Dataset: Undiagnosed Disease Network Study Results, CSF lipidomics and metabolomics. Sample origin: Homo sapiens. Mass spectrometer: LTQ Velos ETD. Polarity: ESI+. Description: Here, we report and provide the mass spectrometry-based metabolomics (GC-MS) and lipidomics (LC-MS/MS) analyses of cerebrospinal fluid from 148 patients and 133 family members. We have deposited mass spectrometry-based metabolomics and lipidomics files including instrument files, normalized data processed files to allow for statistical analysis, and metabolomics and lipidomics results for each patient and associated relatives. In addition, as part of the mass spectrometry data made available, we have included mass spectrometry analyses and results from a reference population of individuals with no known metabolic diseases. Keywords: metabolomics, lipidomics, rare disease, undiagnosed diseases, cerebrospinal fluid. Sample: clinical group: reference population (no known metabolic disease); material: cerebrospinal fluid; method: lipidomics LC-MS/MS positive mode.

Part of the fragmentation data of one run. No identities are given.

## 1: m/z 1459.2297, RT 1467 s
strong (>30%): 1338.2728 1354.0415 1412.1022 1426.2526
medium (5-30%): 1236.0818 1249.2046 1250.1382 1323.1565 1324.1643 1336.6451 1337.4500 1352.8641 1425.5256 1428.1176 1444.2198
weak (<5%): 1161.9747 1175.9382 1235.1404 1248.2063 1264.2329 1410.7864 1443.1866

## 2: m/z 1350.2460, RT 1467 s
strong (>30%): 282.1241 355.1602 357.2053 586.3726 685.2867 1067.9210 1143.1268 1232.4032 1235.8435 1250.1755 1261.0962 1269.7358 1305.8341 1319.9742 1322.2917 1331.9751 1332.6749 1333.5444 1334.1539 1335.0905 1342.5518
medium (5-30%): 429.1805

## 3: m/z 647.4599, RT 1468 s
strong (>30%): 647.4607
medium (5-30%): 441.2931
weak (<5%): 147.1174 189.1646 291.1156 347.1784 348.1815 385.2302 403.2408 442.2966 591.3985 592.4022

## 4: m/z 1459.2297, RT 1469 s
strong (>30%): 1323.0006 1336.3291 1337.0890 1410.9596 1425.1312
medium (5-30%): 1161.0101 1234.9722 1248.1183 1249.0695 1263.0839 1322.1406 1352.4525 1353.1106 1424.4542 1427.0698 1442.4856 1443.1704
weak (<5%): 1159.2587 1174.9763 1234.0150 1335.0696 1426.0565

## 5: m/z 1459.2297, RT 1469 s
strong (>30%): 1322.0452 1336.1920 1352.1592 1409.9691 1424.1807
medium (5-30%): 1160.1017 1233.1122 1234.0551 1247.1432 1248.1368 1262.0970 1321.0983 1335.1487 1351.5139 1423.3444 1425.9531 1442.0660
weak (<5%): 1174.0372 1350.3722 1370.8730 1410.6232 1441.1041

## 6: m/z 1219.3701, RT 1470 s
strong (>30%): 281.1200 341.1227 355.1180 356.1350 371.1190 372.2027 429.1200 445.2182 446.1542 520.1777 1131.1112
medium (5-30%): 282.0364 299.0575 325.1724 326.1283 342.0510 503.1901 519.2266 886.8026 1177.0170 1178.5834 1201.4591

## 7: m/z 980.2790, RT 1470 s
strong (>30%): 149.0453 221.0850 225.0436 281.0521 299.0625 341.0189 355.0710 359.0297 415.0381
medium (5-30%): 147.0661 167.0559 207.0330 239.0958 266.9999 285.0106 326.9670 344.9774 400.9857 429.0901 475.0047
weak (<5%): 295.1044 324.9875

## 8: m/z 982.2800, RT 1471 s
strong (>30%): 149.0451 221.0847 225.0433 281.0519 282.0523 299.0622 341.0185 342.0189 355.0705 356.0714 357.0685 359.0291
medium (5-30%): 147.0658 207.0328 222.0857 239.0956 283.0492 285.0103 300.0628 343.0165 360.0295 415.0375

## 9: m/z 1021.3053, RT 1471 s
strong (>30%): 310.2945 311.3240 407.0381 641.4539 663.3596 709.6455 766.6548 871.8177 911.8503 914.1063 935.8695 961.4320 979.7144 984.5202 985.7629 986.9261 988.7651 995.4084 1002.4066 1003.0812 1012.4095
medium (5-30%): 1003.8015

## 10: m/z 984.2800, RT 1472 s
strong (>30%): 149.0451 221.0847 222.0856 223.0813 225.0432 281.0516 282.0519 283.0488 299.0618 300.0629 301.0597 341.0179 342.0186 343.0165 355.0705 356.0710 357.0683 359.0300 361.0269 417.0349
medium (5-30%): 239.0953 415.0378

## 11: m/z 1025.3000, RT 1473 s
strong (>30%): 281.0302 614.5558 910.3044 937.9225 954.7241 964.8150 989.9527 1010.6252 1011.7145
medium (5-30%): 220.9621 355.0093 550.1990 810.8312 843.2651 862.4214 940.3518 965.8224 967.9972 987.8176 989.0340 1000.0370 1007.6526

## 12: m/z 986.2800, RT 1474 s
strong (>30%): 281.0552 282.0789 283.0597 357.1118 430.1390 431.1275 432.1143 433.1111 504.1801 505.1667 506.1486 507.1558 968.2781
medium (5-30%): 284.0755 343.0406 355.1085 356.1115 358.0769 359.0900 429.1165 434.1229 508.1675

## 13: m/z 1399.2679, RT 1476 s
strong (>30%): 1277.2346 1293.2708 1351.1888
medium (5-30%): 1101.1680 1174.4655 1175.2295 1188.2092 1189.2703 1203.2700 1263.1000 1275.2814 1276.3088 1292.2015 1365.3193 1367.2015 1383.2633
weak (<5%): 1100.1501 1115.1592 1291.3595 1364.0793 1366.4541 1382.2050

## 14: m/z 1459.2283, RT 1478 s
strong (>30%): 1336.6490 1337.2672 1353.1863 1425.1111
medium (5-30%): 1160.8878 1235.1887 1248.3173 1249.2496 1263.2090 1322.5673 1323.2004 1335.4329 1352.3265 1410.2454 1411.2892 1426.5566 1427.3007 1443.2000
weak (<5%): 1175.1426 1262.3163 1351.3412 1423.7412

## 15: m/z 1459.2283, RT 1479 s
strong (>30%): 1335.3671 1336.0914 1352.1941 1410.1420 1424.0659
medium (5-30%): 1234.1249 1247.1841 1248.0629 1261.0399 1262.0920 1321.2568 1322.0551 1351.4711 1409.3346 1422.7881 1425.4620 1426.3162 1441.3218 1442.1943
weak (<5%): 1174.1304 1233.3282 1371.0598

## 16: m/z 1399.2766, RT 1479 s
strong (>30%): 1276.1194 1292.1821
medium (5-30%): 1100.0657 1187.0922 1188.0553 1262.1674 1275.3912 1291.1351 1349.3602 1350.1925 1364.2634 1366.1294 1382.2793
weak (<5%): 1114.1265 1174.1520 1202.2704 1261.4878 1274.2527 1289.7915 1310.8290 1335.4481 1363.5276

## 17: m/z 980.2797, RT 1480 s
strong (>30%): 149.0452 221.0848 225.0434 281.0519 299.0622 341.0187 355.0706 359.0294 415.0375
medium (5-30%): 147.0660 167.0560 207.0328 239.0956 266.9997 285.0106 326.9665 344.9764 400.9865 429.0897 475.0047
weak (<5%): 209.0127 295.1049

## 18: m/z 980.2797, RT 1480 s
strong (>30%): 281.0547 355.0675 429.0924 503.1085
medium (5-30%): 221.0580 267.0095 299.0465 341.0611 414.9922 963.2716
weak (<5%): 249.0778 265.0919 269.0753 285.1109 295.0874 325.0355 359.0529 369.1346 428.1388 651.0748 725.1414 962.3702

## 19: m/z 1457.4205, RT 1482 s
strong (>30%): 354.9968 429.1447 1335.0995 1408.6089 1409.2633 1422.9487
medium (5-30%): 341.0685 356.1690 430.0421 431.0906 503.1060 504.0801 1246.9884 1334.4507 1351.0455 1392.0840 1393.0176 1406.3417 1407.5927 1423.6106 1425.3666 1441.1595

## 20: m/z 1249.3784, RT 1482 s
strong (>30%): 237.0800
medium (5-30%): 207.0701 223.0637 238.0796 239.0770
weak (<5%): 116.0419 144.1222 157.9623 240.9617 286.7813 311.0969 361.2956 435.6583 462.9922 527.0040 697.7180 841.6728 916.8815 939.3511 1125.0031

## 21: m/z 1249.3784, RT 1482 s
strong (>30%): 237.0798
medium (5-30%): 163.0603 207.0684 223.0646 238.0788 311.0978
weak (<5%): 109.9994 225.0427 243.9600 276.9608 297.1790 317.8562 529.0035 624.8430 911.8331 1016.7390 1133.6295 1135.9578

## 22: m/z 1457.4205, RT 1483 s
strong (>30%): 355.1108 429.0753 1391.9220 1406.8810 1407.8262 1408.4303 1422.1591
medium (5-30%): 325.9336 341.0756 345.0316 356.0843 370.9434 430.0284 430.6714 503.2512 504.0468 520.2814 577.0882 652.1677 948.1680 1168.8534 1389.0577

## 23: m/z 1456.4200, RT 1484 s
strong (>30%): 355.1442 429.1263 503.1541 1406.7130 1407.3599
medium (5-30%): 326.8515 340.9669 358.9462 371.0754 519.2103 577.2644 1367.7913 1389.2653 1391.1039 1405.4558 1421.1713 1456.4081
weak (<5%): 324.9897 445.0610 1167.8577 1169.0735 1390.0367

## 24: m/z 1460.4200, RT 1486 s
strong (>30%): 1336.1006 1337.2273 1353.3444 1410.6978 1411.4921 1425.1741
medium (5-30%): 341.2038 355.2104 357.2355 429.1403 430.2568 431.1318 433.2820 505.3429 506.1893 1161.0770 1174.5618 1323.3978 1351.7343 1352.6688 1395.1984 1427.0358

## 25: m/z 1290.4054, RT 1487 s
strong (>30%): 519.3281 1237.0103 1251.6292 1254.4011 1264.8367 1274.5651 1275.3092
medium (5-30%): 282.1577 371.1355 631.2793 836.4487 879.1206 955.8751 964.9053 997.7253 1205.9900 1228.7072 1229.8206 1232.8944 1238.0200 1247.9674 1261.5699

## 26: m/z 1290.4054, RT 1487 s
strong (>30%): 888.3885 920.5852 1052.8856 1145.9016 1174.8015 1202.4250 1204.8905 1205.6333 1229.2356 1237.9218 1249.7302 1254.4056
medium (5-30%): 543.3877 622.5367 1054.3180 1172.8903 1209.9763 1210.6409 1231.1616 1231.8539 1242.0475 1243.9868

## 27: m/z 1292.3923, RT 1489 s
strong (>30%): 341.0480 342.0563 355.1708 356.1463 371.1027 372.1875 429.1630 430.1667 445.1324 446.1657 503.1890
medium (5-30%): 281.0301 325.2272 326.0824 326.9960 359.9342 519.2233 520.1805 1189.2466 1198.3053 1238.8025 1277.1979

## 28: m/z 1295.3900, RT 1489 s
strong (>30%): 341.0815 355.1217 356.0879 357.0816 371.1372 372.2866 373.1171 428.9589 430.1377 431.1538 445.2009 446.0672 447.0306 503.0705 505.2045 1206.9086 1207.8965 1279.2404
medium (5-30%): 281.1379 327.0000 342.0078 343.0045

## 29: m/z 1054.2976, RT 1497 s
strong (>30%): 149.0449 221.0845 225.0429 281.0517 299.0618 341.0182 355.0706 359.0302 415.0361
medium (5-30%): 147.0659 207.0321 239.0958 266.3141 266.9981 285.0107 299.3500 326.9667 344.9765 400.9840 418.9976 429.0863
weak (<5%): 415.9707

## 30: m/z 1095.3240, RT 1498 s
strong (>30%): 656.6530 757.4530 888.8914 904.6915 1040.4783 1061.8684 1077.2013
medium (5-30%): 785.4434 1020.2029 1058.5521 1078.7095 1083.8002
